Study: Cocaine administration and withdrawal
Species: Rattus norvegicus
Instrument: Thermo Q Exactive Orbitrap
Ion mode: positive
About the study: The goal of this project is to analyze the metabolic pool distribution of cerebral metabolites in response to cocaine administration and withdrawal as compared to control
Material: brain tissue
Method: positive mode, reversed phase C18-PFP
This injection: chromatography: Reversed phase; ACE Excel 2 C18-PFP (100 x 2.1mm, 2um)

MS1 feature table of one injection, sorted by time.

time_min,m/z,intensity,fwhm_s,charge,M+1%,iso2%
1.92,428.5,4.4e4,2,-,-,-
1.93,551.0,7.7e4,2,1,33,-
1.93,384.9,7.5e4,2,1,31,-
1.93,210.0,7.3e4,3,-,-,-
1.94,343.1,1.1e5,2,-,-,-
1.94,189.1,1.1e5,2,-,-,-
1.94,536.2,4.4e4,3,-,-,-
1.94,519.4,4.3e4,3,-,-,-
1.95,195.1,9.4e4,7,-,-,-
1.95,382.2,6.7e4,2,1,26,-
1.95,219.2,4.6e4,2,-,-,-
1.95,226.2,3.6e4,3,-,-,-
1.95,514.0,2.9e4,2,1,35,-
1.95,212.1,9.5e4,5,-,-,-
1.95,246.2,3.9e4,3,-,-,-
1.95,537.0,3.2e4,2,1,45,-
1.95,535.8,2.7e4,4,-,-,-
1.96,298.1,4.4e4,3,-,-,-
1.96,264.0,4.1e4,2,-,-,-
1.96,176.1,3.4e4,3,-,-,-
1.96,526.4,3.0e4,4,-,-,-
1.96,351.5,2.9e4,3,-,-,-
1.97,150.1,9.5e4,2,-,-,-
1.97,434.4,6.1e4,3,-,-,-
1.97,165.0,3.6e4,7,-,-,-
1.97,231.2,3.5e4,2,-,-,-
1.97,260.1,3.3e4,2,-,-,-
1.97,250.3,2.9e4,10,-,-,-
1.98,249.2,8.6e4,9,-,-,-
1.98,524.9,4.7e4,3,-,-,-
1.99,403.9,2.7e4,2,-,-,-
1.99,593.4,7.6e4,2,-,-,-
1.99,673.8,4.2e4,2,-,-,-
1.99,92.5,4.1e4,5,-,-,-
1.99,361.4,3.1e4,3,-,-,-
1.99,336.1,2.8e4,2,-,-,-
2.00,601.6,1.1e5,2,1,31,-
2.00,593.9,9.6e4,3,1,34,19
2.00,280.9,8.5e4,2,1,21,-
2.00,602.3,7.6e4,3,-,-,-
2.00,242.2,6.1e4,2,-,-,-
2.00,492.2,6.0e4,3,1,33,18
2.00,319.1,4.7e4,2,-,-,-
2.00,437.9,4.2e4,3,-,-,-
2.00,350.3,2.9e4,2,-,-,-
2.00,336.9,2.8e4,2,-,-,-
2.01,238.2,3.0e4,2,-,-,-
2.01,576.8,6.4e4,3,-,-,-
2.01,630.6,5.3e4,3,-,-,-
2.01,382.1,4.8e4,2,-,-,-
2.01,184.2,4.6e4,3,-,-,-
2.01,373.2,4.1e4,4,-,-,-
2.01,536.9,2.6e4,1,-,-,-
2.02,473.3,1.0e5,2,1,17,25
2.02,519.9,5.1e4,2,1,32,-
2.02,203.2,4.5e4,2,-,-,-
2.02,631.1,4.1e4,3,-,-,-
2.02,379.1,3.0e4,3,-,-,-
2.03,419.1,1.0e5,4,-,-,-
2.03,257.1,8.5e4,2,-,-,-
2.03,380.3,6.6e4,2,-,-,-
2.03,578.2,6.0e4,3,-,-,-
2.03,768.0,5.3e4,2,1,34,-
2.03,579.0,4.9e4,2,-,-,-
2.03,381.0,3.6e4,3,-,-,-
2.03,447.0,2.9e4,2,-,-,-
2.04,386.1,1.0e5,2,1,36,-
2.04,546.0,5.5e4,2,1,34,-
2.04,699.0,3.9e4,1,-,-,-
2.04,714.3,3.6e4,3,-,-,-
2.05,201.0,6.6e4,4,-,-,-
2.05,427.8,5.7e4,4,-,-,-
2.05,233.2,4.1e4,3,-,-,-
2.05,232.2,9.3e4,2,-,-,-
2.05,598.1,6.9e4,3,1,18,-
2.05,665.9,4.7e4,2,-,-,-
2.05,213.0,4.5e4,6,-,-,-
2.05,315.2,4.2e4,3,-,-,-
2.05,628.9,3.9e4,3,-,-,-
2.05,351.3,3.4e4,3,-,-,-
2.05,264.0,3.3e4,3,-,-,-
2.05,343.0,3.2e4,3,-,-,-
2.05,230.1,2.9e4,3,-,-,-
2.06,210.0,1.1e5,2,-,-,-
2.06,229.1,8.2e4,2,-,-,-
2.06,458.2,3.2e4,5,-,-,-
2.06,457.3,3.2e4,3,-,-,-
2.07,457.8,5.8e4,3,-,-,-
2.07,551.0,5.8e4,2,1,31,-
2.07,261.1,5.5e4,2,-,-,-
2.07,329.2,3.7e4,3,-,-,-
2.07,429.2,2.7e4,3,-,-,-
2.07,657.5,7.7e4,3,1,26,-
2.08,645.7,4.6e4,2,-,-,-
2.08,577.4,4.1e4,2,-,-,-
2.09,509.6,3.7e4,4,-,-,-
2.09,484.4,2.9e4,3,-,-,-
2.09,791.8,2.8e4,2,-,-,-
2.09,238.2,4.8e4,2,-,-,-
2.09,237.2,2.9e4,2,-,-,-
2.10,368.1,7.1e4,2,1,24,-
2.10,624.9,3.3e4,3,-,-,-
2.11,374.2,3.7e4,2,-,-,-
2.11,553.2,3.1e4,3,-,-,-
2.11,255.1,2.8e4,2,-,-,-
2.11,610.7,2.7e4,4,-,-,-
2.11,295.1,6.8e4,2,1,21,15
2.11,375.0,5.8e4,3,-,-,-
2.12,180.2,1.2e5,13,-,-,-
2.12,152.2,5.9e4,19,-,-,-
2.12,187.1,5.0e4,18,-,-,-
2.12,258.8,4.8e4,3,-,-,-
2.12,357.2,4.2e4,2,-,-,-
2.13,129.2,3.7e4,19,-,-,-
2.13,280.0,3.5e4,4,-,-,-
2.13,80.3,3.3e4,19,-,-,-
2.13,252.3,3.1e4,2,-,-,-
2.13,393.2,3.0e4,2,1,32,-
2.14,264.0,2.7e4,3,-,-,-
2.15,253.2,5.6e4,2,-,-,-
2.15,218.1,3.2e4,17,-,-,-
2.16,288.1,3.9e4,2,-,-,-
2.16,278.2,2.8e4,2,-,-,-
2.17,301.3,5.0e4,2,-,-,-
2.17,436.0,4.8e4,2,-,-,-
2.17,192.2,6.2e4,2,-,-,-
2.17,193.2,4.1e4,2,-,-,-
2.17,377.7,3.2e4,2,-,-,-
2.17,270.1,3.0e4,2,-,-,-
2.17,743.8,2.9e4,3,-,-,-
2.18,404.9,1.0e5,2,1,24,11
2.19,819.8,5.6e4,3,-,-,-
2.19,372.1,3.1e4,4,-,-,-
2.19,825.2,2.9e4,2,-,-,-
2.19,82.9,2.8e4,5,-,-,-
2.19,431.0,9.6e4,3,1,27,-
2.19,398.0,5.8e4,2,-,-,-
2.19,807.7,3.8e4,2,-,-,-
2.19,349.0,3.0e4,2,-,-,-
2.19,426.9,2.9e4,2,-,-,-
2.19,918.7,2.7e4,3,-,-,-
2.20,223.2,8.6e4,3,-,-,-
2.20,707.1,7.7e4,2,1,38,-
2.20,264.8,6.2e4,2,-,-,-
2.20,869.9,4.9e4,2,1,51,-
2.20,318.1,3.5e4,3,1,30,-
2.20,665.9,3.2e4,1,-,-,-
2.20,266.0,3.1e4,3,-,-,-
2.20,811.8,2.8e4,2,-,-,-
2.20,743.1,2.7e4,3,-,-,-
2.21,471.8,1.1e5,2,-,-,-
2.21,117.2,5.9e4,8,-,-,-
2.21,354.2,4.0e4,2,-,-,-
2.21,372.9,3.5e4,3,-,-,-
2.21,350.2,3.4e4,3,-,-,-
2.21,335.8,3.0e4,2,-,-,-
2.21,134.2,2.7e4,5,-,-,-
2.21,350.7,4.5e4,3,-,-,-
2.21,298.1,3.3e4,2,-,-,-
2.22,239.2,1.1e5,2,-,-,-
2.22,261.2,9.3e4,2,-,-,-
2.22,164.1,8.9e4,2,-,-,-
2.22,147.1,8.1e4,2,-,-,-
2.23,456.4,5.0e4,2,-,-,-
2.23,203.2,4.1e4,2,-,-,-
2.23,457.4,3.9e4,2,-,-,-
2.24,646.1,3.1e4,4,-,-,-
2.25,441.8,3.7e4,1,-,-,-
2.25,267.1,2.7e4,3,-,-,-
2.25,295.1,7.5e4,2,-,-,-
2.25,494.8,3.3e4,2,-,-,-
2.26,301.3,9.3e4,2,1,27,9
2.26,696.6,7.6e4,2,1,22,-
2.26,329.6,2.8e4,2,-,-,-
2.27,612.9,8.9e4,2,-,-,-
2.27,442.4,4.1e4,2,-,-,-
2.28,324.1,3.5e4,2,-,-,-
2.28,630.9,2.9e4,2,-,-,-
2.29,764.5,7.3e4,2,1,16,-
2.29,482.0,4.3e4,2,-,-,-
2.30,253.2,3.0e4,8,-,-,-
2.30,611.8,6.1e4,3,-,-,-
2.30,292.4,3.6e4,2,-,-,-
2.31,300.2,6.6e4,2,-,-,-
2.31,296.2,2.8e4,2,-,-,-
2.32,507.9,7.6e4,2,-,-,-
2.32,95.5,1.1e5,5,-,-,-
2.32,206.1,7.1e4,3,-,-,-
2.32,222.1,5.6e4,2,-,-,-
2.32,508.3,5.2e4,4,-,-,-
2.32,356.1,4.5e4,2,1,35,21
2.32,243.0,3.5e4,2,-,-,-
2.32,221.2,3.4e4,9,-,-,-
2.33,306.2,7.8e4,2,1,24,-
2.34,194.1,9.5e4,3,-,-,-
2.34,225.3,5.7e4,3,-,-,-
2.34,286.9,3.3e4,2,-,-,-
2.34,176.1,5.1e4,3,-,-,-
2.34,159.1,4.5e4,3,-,-,-
2.35,295.1,6.3e4,3,-,-,-
2.35,172.1,6.3e4,3,-,-,-
2.35,137.2,3.7e4,3,-,-,-
2.35,469.2,3.5e4,3,-,-,-
2.35,515.1,2.6e4,2,-,-,-
2.36,144.3,5.8e4,3,-,-,-
2.36,213.9,3.7e4,2,-,-,-
2.37,441.0,7.6e4,2,1,37,-
2.37,654.0,4.0e4,3,-,-,-
2.37,812.1,3.6e4,3,-,-,-
2.37,697.5,2.9e4,6,-,-,-
2.37,697.3,3.6e4,3,-,-,-
2.37,292.3,2.9e4,3,-,-,-
2.38,87.2,6.7e4,20,-,-,-
2.38,956.0,6.4e4,2,-,-,-
2.38,796.9,5.6e4,2,-,-,-
2.38,248.1,3.4e4,5,-,-,-
2.39,686.3,3.8e4,2,1,20,27
2.39,975.6,3.7e4,3,-,-,-
2.40,703.9,3.0e4,3,-,-,-
2.40,262.2,5.0e4,3,-,-,-
2.40,471.1,3.7e4,2,-,-,-
2.40,686.0,2.8e4,3,-,-,-
2.40,282.1,2.8e4,3,-,-,-
2.42,413.0,9.4e4,2,1,21,8
2.42,375.1,8.6e4,3,-,-,-
2.42,813.2,6.6e4,3,-,-,-
2.43,813.9,8.5e4,2,1,12,-
2.43,693.8,5.3e4,1,-,-,-
2.43,976.2,3.6e4,2,-,-,-
2.43,651.0,3.1e4,3,-,-,-
2.44,160.2,9.3e4,2,-,-,-
2.44,224.1,9.2e4,3,-,-,-
2.44,253.8,8.4e4,3,1,19,-
2.44,283.2,7.0e4,3,-,-,-
2.44,305.2,6.1e4,3,-,-,-
2.44,241.1,3.8e4,2,-,-,-
2.44,482.5,3.6e4,3,-,-,-
2.44,564.7,3.4e4,1,-,-,-
2.44,646.9,2.9e4,3,-,-,-
2.44,314.1,1.1e5,3,1,25,-
2.44,545.4,6.6e4,2,1,23,-
2.44,177.0,4.0e4,4,-,-,-
2.44,643.0,3.5e4,4,-,-,-
2.44,670.1,3.2e4,3,-,-,-
2.44,482.2,2.8e4,5,-,-,-
2.45,477.1,5.8e4,3,-,-,-
2.45,794.4,5.2e4,2,1,62,-
2.45,503.3,4.2e4,3,-,-,-
2.45,426.1,3.4e4,3,-,-,-
2.46,206.1,6.4e4,8,-,-,-
2.46,354.2,3.7e4,3,1,32,-
2.46,659.4,2.7e4,2,-,-,-
2.47,761.3,9.2e4,2,1,31,-
2.47,218.1,5.3e4,4,-,-,-
2.47,457.3,8.3e4,2,1,39,-
2.47,653.1,5.9e4,2,-,-,-
2.47,649.5,3.2e4,3,-,-,-
2.47,161.1,3.0e4,19,-,-,-
2.48,435.9,6.7e4,2,-,-,-
2.48,307.1,5.8e4,2,-,-,-
2.48,329.0,4.1e4,2,-,-,-
2.48,201.0,3.4e4,19,-,-,-
2.48,488.6,3.3e4,4,-,-,-
2.48,480.7,3.2e4,3,-,-,-
2.48,330.1,3.2e4,10,-,-,-
2.49,173.0,4.2e4,18,-,-,-
2.49,312.1,3.5e4,4,-,-,-
2.49,487.2,2.8e4,2,-,-,-
2.49,481.1,2.7e4,4,-,-,-
2.49,80.3,3.1e4,19,-,-,-
2.50,703.4,4.7e4,3,-,-,-
2.50,746.4,4.1e4,2,-,-,-
2.50,348.2,4.0e4,5,-,-,-
2.50,234.0,3.5e4,19,-,-,-
2.51,214.0,5.3e4,2,-,-,-
2.51,212.9,5.1e4,8,-,-,-
2.51,179.2,3.8e4,2,-,-,-
2.51,305.2,3.5e4,2,-,-,-
2.51,983.8,3.4e4,1,-,-,-
2.51,402.5,3.0e4,3,-,-,-
2.51,215.0,2.7e4,3,-,-,-
2.51,797.4,6.0e4,2,-,-,-
2.52,249.2,3.7e4,16,-,-,-
2.53,572.0,9.7e4,3,-,-,-
2.53,432.8,9.3e4,3,1,41,22
2.53,363.4,8.9e4,2,-,-,-
2.53,390.1,6.5e4,4,-,-,-
2.53,448.9,6.5e4,2,-,-,-
2.53,452.1,6.0e4,2,-,-,-
2.53,517.0,5.9e4,3,-,-,-
2.53,552.6,5.9e4,3,1,36,20
2.53,442.3,5.3e4,3,-,-,-
2.53,192.2,5.1e4,2,-,-,-
2.53,229.1,4.6e4,3,-,-,-
2.53,356.9,4.6e4,2,-,-,-
2.53,450.1,4.5e4,3,-,-,-
2.53,254.2,4.3e4,3,-,-,-
2.53,774.7,3.9e4,3,-,-,-
2.53,436.6,3.0e4,3,-,-,-
2.53,398.4,2.8e4,3,-,-,-
2.53,642.4,2.7e4,3,-,-,-
2.53,151.2,1.0e5,12,-,-,-
2.53,597.8,9.2e4,4,-,-,-
2.53,724.1,8.3e4,3,-,-,-
2.53,557.7,7.6e4,2,-,-,-
2.53,558.7,6.8e4,3,-,-,-
2.53,556.7,6.6e4,2,-,-,-
2.53,590.3,6.2e4,2,-,-,-
2.53,445.8,6.1e4,4,-,-,-
2.53,583.0,5.8e4,2,-,-,-
2.53,577.9,5.6e4,5,1,48,-
2.53,365.5,5.6e4,3,-,-,-
2.53,566.3,4.5e4,6,-,-,-
2.53,258.0,4.4e4,2,-,-,-
2.53,649.1,4.4e4,3,-,-,-
2.53,389.0,4.2e4,2,-,-,-
2.53,230.1,3.8e4,3,-,-,-
2.53,439.0,3.7e4,3,-,-,-
2.53,662.6,3.7e4,3,-,-,-
2.53,736.4,3.3e4,3,-,-,-
2.53,649.9,3.0e4,4,1,63,-
2.53,533.5,2.9e4,3,-,-,-
2.53,438.1,2.8e4,3,-,-,-
2.53,631.2,2.7e4,6,-,-,-
2.54,351.3,9.2e4,3,-,-,-
2.54,374.0,6.5e4,2,-,-,-
2.54,581.8,6.2e4,2,-,-,-
2.54,586.8,5.8e4,1,-,-,-
2.54,577.1,5.6e4,4,-,-,-
2.54,564.9,5.6e4,3,-,-,-
2.54,600.8,5.1e4,3,-,-,-
2.54,597.0,4.7e4,2,-,-,-
2.54,544.0,4.7e4,2,-,-,-
2.54,299.0,3.7e4,2,-,-,-
2.54,733.9,3.4e4,4,1,47,-
2.54,483.6,3.4e4,2,-,-,-
2.54,285.9,3.1e4,4,-,-,-
2.54,633.1,3.1e4,1,-,-,-
2.54,541.9,2.9e4,4,-,-,-
2.54,796.7,2.9e4,5,-,-,-
2.54,744.2,2.8e4,7,-,-,-
2.55,573.0,9.7e4,3,-,-,-
2.55,167.3,9.6e4,3,-,-,-
2.55,596.3,8.7e4,2,-,-,-
2.55,367.3,6.8e4,3,-,-,-
2.55,584.2,6.8e4,4,-,-,-
2.55,667.0,5.3e4,4,-,-,-
2.55,601.5,5.0e4,4,-,-,-
2.55,246.1,4.0e4,3,-,-,-
2.55,588.9,3.7e4,3,-,-,-
2.55,350.6,3.4e4,3,-,-,-
2.55,757.9,3.3e4,3,-,-,-
2.55,580.9,3.1e4,3,-,-,-
2.55,545.8,3.0e4,3,-,-,-
2.55,722.3,3.0e4,4,-,-,-
2.55,678.2,2.9e4,5,-,-,-
2.55,481.4,2.9e4,2,-,-,-
2.55,455.7,2.8e4,3,-,-,-
2.56,589.9,7.3e4,2,-,-,-
2.56,274.0,6.8e4,3,-,-,-
2.56,590.8,6.8e4,3,-,-,-
2.56,110.2,5.3e4,3,-,-,-
2.56,599.6,4.7e4,6,-,-,-
2.56,623.7,4.5e4,2,-,-,-
2.56,386.8,4.4e4,3,1,35,-
2.56,729.1,4.0e4,3,-,-,-
2.56,383.4,3.7e4,4,-,-,-
2.56,768.0,3.5e4,5,-,-,-
2.56,759.0,3.1e4,4,-,-,-
2.56,769.0,2.9e4,4,1,72,-
2.56,838.5,2.7e4,4,-,-,-
2.56,592.2,9.7e4,3,1,49,29
2.56,316.0,8.3e4,3,-,-,-
2.56,217.1,6.9e4,5,-,-,-
2.56,607.1,6.7e4,3,1,35,-
2.56,583.9,6.4e4,4,-,-,-
2.56,653.3,6.3e4,2,-,-,-
2.56,302.0,5.6e4,3,1,34,-
2.56,614.8,5.2e4,2,-,-,-
2.56,622.9,4.7e4,2,-,-,-
2.56,803.0,4.6e4,4,1,70,-
2.56,245.0,4.5e4,3,-,-,-
2.56,609.0,4.3e4,2,-,-,-
2.56,615.9,4.2e4,2,1,51,-
2.56,605.0,3.7e4,5,-,-,-
2.56,456.6,3.5e4,3,-,-,-
2.56,627.4,3.5e4,3,-,-,-
2.56,817.4,3.4e4,3,-,-,-
2.56,721.0,3.4e4,2,-,-,-
2.56,318.8,3.3e4,3,-,-,-
2.56,628.8,3.0e4,4,-,-,-
2.56,431.3,2.8e4,4,-,-,-
2.56,413.3,2.8e4,2,-,-,-
2.56,706.2,2.7e4,3,-,-,-
2.56,777.2,2.7e4,5,-,-,-
2.57,611.9,5.7e4,4,1,57,-
2.57,707.6,5.7e4,2,1,43,-
2.57,652.7,4.1e4,3,-,-,-
2.57,216.2,3.5e4,7,-,-,-
2.57,756.2,3.5e4,3,-,-,-
